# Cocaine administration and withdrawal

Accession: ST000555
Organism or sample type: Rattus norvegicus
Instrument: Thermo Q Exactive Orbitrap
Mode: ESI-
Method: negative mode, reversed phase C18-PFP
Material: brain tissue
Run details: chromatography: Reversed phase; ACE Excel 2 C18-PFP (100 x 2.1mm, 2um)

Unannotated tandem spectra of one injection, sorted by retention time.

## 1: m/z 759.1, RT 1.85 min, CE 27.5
mz,RA
426.3,3
715.2,7
718.8,10
719.6,4
728.2,66
729.0,17
732.1,3
735.4,6
737.1,11
740.8,80
741.5,100
748.7,3
749.8,42
750.5,10

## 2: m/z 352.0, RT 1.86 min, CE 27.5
mz,RA
308.0,100
334.0,4

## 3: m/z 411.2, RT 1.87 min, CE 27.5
mz,RA
127.9,100
134.0,67
282.1,17

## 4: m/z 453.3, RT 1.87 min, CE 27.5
mz,RA
187.1,3
213.2,4
221.1,10
231.1,100
232.2,6
337.2,11
343.2,6
435.1,10

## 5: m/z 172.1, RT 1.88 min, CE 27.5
mz,RA
153.2,3
154.0,100
172.0,43

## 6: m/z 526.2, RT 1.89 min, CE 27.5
mz,RA
308.1,9
379.2,4
439.1,100
440.1,16

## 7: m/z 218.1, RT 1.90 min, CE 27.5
mz,RA
174.0,100
175.1,5

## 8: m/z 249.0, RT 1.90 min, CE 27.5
mz,RA
134.9,100
136.1,4

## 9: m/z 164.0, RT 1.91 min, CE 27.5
mz,RA
147.1,100
163.9,37

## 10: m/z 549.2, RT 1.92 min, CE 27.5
mz,RA
190.0,32
192.0,12
196.1,26
238.0,6
284.1,4
309.1,4
310.1,24
343.3,11
352.1,51
353.2,10
354.2,53
358.1,76
387.1,100
490.1,5
505.3,3

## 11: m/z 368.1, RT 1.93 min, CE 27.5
mz,RA
147.1,8
164.0,93
165.1,12
205.9,3
230.9,4
241.0,3
259.0,100
287.2,48
288.2,10
308.3,4
323.0,4
324.2,9
349.0,4
350.1,7
351.1,41

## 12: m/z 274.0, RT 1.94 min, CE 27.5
mz,RA
192.0,9
194.1,100
195.0,9

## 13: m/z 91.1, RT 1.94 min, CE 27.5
mz,RA
59.0,6
71.0,7
88.9,5
90.9,100

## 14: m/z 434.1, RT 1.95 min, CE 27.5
mz,RA
192.0,30
193.1,4
241.0,100
242.1,7
354.0,68
355.2,12

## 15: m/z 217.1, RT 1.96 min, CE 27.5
mz,RA
79.9,6
80.9,15
96.9,4
137.0,100
138.0,8
217.0,8

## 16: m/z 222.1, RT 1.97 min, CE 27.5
mz,RA
178.0,100

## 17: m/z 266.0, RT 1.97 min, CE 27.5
mz,RA
134.0,100

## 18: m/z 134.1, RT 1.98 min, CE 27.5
mz,RA
133.2,15
133.9,100

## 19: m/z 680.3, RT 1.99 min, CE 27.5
mz,RA
194.1,11
221.1,21
280.7,5
287.2,3
323.2,3
340.9,6
383.1,29
384.2,3
407.1,21
425.1,4
485.0,100
486.3,15
662.2,4
663.3,4
672.2,3

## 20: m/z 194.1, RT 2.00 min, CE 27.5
mz,RA
120.9,11
149.0,100
149.9,8
151.0,4
166.1,10
179.0,29
193.9,77

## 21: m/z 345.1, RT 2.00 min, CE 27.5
mz,RA
263.1,19
265.0,100
266.1,14

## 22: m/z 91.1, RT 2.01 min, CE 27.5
mz,RA
59.0,8
70.9,12
89.0,5
91.0,100

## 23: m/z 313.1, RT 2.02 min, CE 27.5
mz,RA
233.0,100
234.2,13
268.1,8

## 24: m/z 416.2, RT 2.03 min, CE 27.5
mz,RA
206.0,6
223.1,14
235.1,5
292.1,100
335.4,3
336.1,53
354.1,9
355.1,4
372.1,14
381.2,6
398.0,22
399.1,44

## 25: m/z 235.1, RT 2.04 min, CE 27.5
mz,RA
74.0,8
160.0,100
161.0,7
191.0,54
192.0,5

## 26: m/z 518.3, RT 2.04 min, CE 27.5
mz,RA
194.0,100
195.1,3

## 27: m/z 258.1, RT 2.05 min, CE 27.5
mz,RA
81.0,7
178.0,100
179.0,9

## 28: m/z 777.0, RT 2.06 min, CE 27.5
mz,RA
258.0,100
518.2,7

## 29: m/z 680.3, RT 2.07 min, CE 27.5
mz,RA
194.0,14
221.1,18
323.3,4
338.1,10
383.1,20
407.0,37
408.1,8
409.3,5
485.1,100
486.1,15

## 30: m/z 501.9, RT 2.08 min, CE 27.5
mz,RA
179.0,20
312.1,4
322.5,4
323.2,100

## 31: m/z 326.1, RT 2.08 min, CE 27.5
mz,RA
164.0,17
236.1,100
266.1,7
278.0,52
308.1,4

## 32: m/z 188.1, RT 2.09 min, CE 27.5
mz,RA
144.1,100

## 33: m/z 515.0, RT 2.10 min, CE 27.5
mz,RA
164.0,5
188.0,100
236.0,13
278.1,5
326.1,73

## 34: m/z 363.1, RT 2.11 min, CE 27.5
mz,RA
205.2,3
222.1,9
237.0,100
238.1,12
268.1,4
281.1,5
283.1,14

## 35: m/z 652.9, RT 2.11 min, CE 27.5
mz,RA
235.9,21
248.2,3
278.0,11
324.2,3
326.0,100
363.1,8
617.6,3
635.2,4

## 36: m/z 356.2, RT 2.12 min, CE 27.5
mz,RA
194.1,100

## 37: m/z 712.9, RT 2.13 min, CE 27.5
mz,RA
356.1,100

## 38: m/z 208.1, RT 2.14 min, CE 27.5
mz,RA
119.0,4
120.0,19
121.1,9
145.0,4
146.0,8
163.0,4
164.0,100
190.0,6

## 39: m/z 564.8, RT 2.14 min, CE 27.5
mz,RA
194.0,5
356.0,100

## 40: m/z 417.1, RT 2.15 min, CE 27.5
mz,RA
207.1,7
208.1,100
